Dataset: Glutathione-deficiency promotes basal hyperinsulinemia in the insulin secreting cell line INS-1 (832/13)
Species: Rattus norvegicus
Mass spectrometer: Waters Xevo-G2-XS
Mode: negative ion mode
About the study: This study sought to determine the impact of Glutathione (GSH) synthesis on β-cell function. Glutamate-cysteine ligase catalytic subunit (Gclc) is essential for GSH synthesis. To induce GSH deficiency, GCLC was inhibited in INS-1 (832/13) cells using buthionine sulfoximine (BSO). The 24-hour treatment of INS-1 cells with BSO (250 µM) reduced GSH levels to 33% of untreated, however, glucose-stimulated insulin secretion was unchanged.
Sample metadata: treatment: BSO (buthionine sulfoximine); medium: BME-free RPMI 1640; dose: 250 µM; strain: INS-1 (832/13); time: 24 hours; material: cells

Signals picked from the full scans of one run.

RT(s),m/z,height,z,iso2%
427,395.128,5.7e3,-,-
427,292.083,2.0e4,-,-
427,365.120,2.0e4,-,-
427,325.183,1.1e4,-,-
427,136.963,7.4e3,-,-
427,191.019,6.5e3,-,-
427,604.057,2.7e4,1,-
427,389.050,2.7e4,1,-
427,480.970,1.8e4,-,-
427,487.098,1.5e4,1,-
427,234.914,1.0e4,-,-
427,619.068,6.4e3,-,-
427,416.025,5.8e3,-,-
428,98.955,1.2e4,-,-
428,79.956,7.5e3,-,-
428,239.173,5.7e4,-,-
428,240.895,4.0e4,-,-
428,239.898,1.6e4,-,-
428,705.034,5.2e3,-,-
428,174.946,6.3e4,-,-
428,542.926,2.4e4,1,7
428,394.845,1.2e4,1,-
428,154.027,1.2e4,-,-
428,338.916,7.6e3,-,-
428,473.083,5.8e3,1,-
428,220.882,1.2e4,-,-
428,456.801,1.1e4,-,-
428,427.814,5.7e3,-,-
429,652.756,6.2e4,1,9
429,474.812,4.4e4,1,10
429,336.873,3.6e4,-,-
429,426.817,3.4e4,-,-
429,471.904,2.6e4,1,5
429,335.878,1.3e4,-,-
429,516.859,1.1e4,-,-
429,496.786,9.5e3,1,-
429,386.834,7.9e3,1,-
429,377.832,6.5e3,-,-
429,554.780,7.0e4,1,-
429,418.880,6.2e4,1,9
429,415.218,5.5e4,-,-
429,198.917,4.4e4,-,-
429,438.790,2.0e4,-,-
429,358.825,1.8e4,1,-
429,299.857,1.3e4,-,-
429,656.728,1.1e4,1,-
429,691.804,1.1e4,1,-
429,498.848,9.1e3,-,-
429,447.795,7.3e3,1,-
429,400.872,7.1e3,-,-
429,282.846,6.9e3,-,-
429,416.307,6.3e3,-,-
429,505.987,5.7e3,1,-
429,436.827,6.3e4,-,-
429,216.928,3.8e4,-,-
429,376.836,3.7e4,-,-
429,444.951,2.5e4,1,9
429,218.893,2.0e4,-,-
429,237.901,1.3e4,-,-
429,300.859,1.3e4,-,-
429,267.880,8.6e3,-,-
429,536.765,8.3e3,-,-
429,320.906,8.0e3,1,-
429,281.848,7.9e3,-,-
429,180.972,6.6e3,-,-
429,79.546,6.1e3,-,-
429,576.759,5.5e3,-,-
429,572.788,5.2e3,-,-
430,314.901,1.8e4,-,-
430,600.559,1.0e4,-,-
430,698.288,8.3e3,-,-
430,918.186,7.4e3,1,-
430,80.962,6.2e3,-,-
430,622.290,5.3e3,1,-
430,177.176,6.3e4,-,-
430,299.651,5.4e3,2,-
430,1046.210,1.0e4,1,22
430,241.013,8.4e3,-,-
431,259.020,3.0e4,1,-
431,396.834,7.5e3,-,-
431,527.904,6.8e4,1,5
431,290.087,6.6e4,-,-
431,509.987,4.3e4,1,-
431,300.049,1.5e4,1,-
431,429.928,1.3e4,1,-
431,649.826,1.2e4,-,-
431,482.959,9.6e3,1,-
431,480.978,7.2e3,1,-
431,318.861,3.4e4,-,-
431,370.051,2.5e4,-,-
431,331.950,2.0e4,-,-
431,613.392,2.0e4,-,-
431,329.987,1.6e4,1,-
431,491.974,1.3e4,1,-
431,447.938,1.1e4,1,17
431,156.935,1.0e4,-,-
431,569.859,1.0e4,1,19
431,340.906,9.0e3,-,-
431,313.940,7.8e3,-,-
431,349.960,7.6e3,-,-
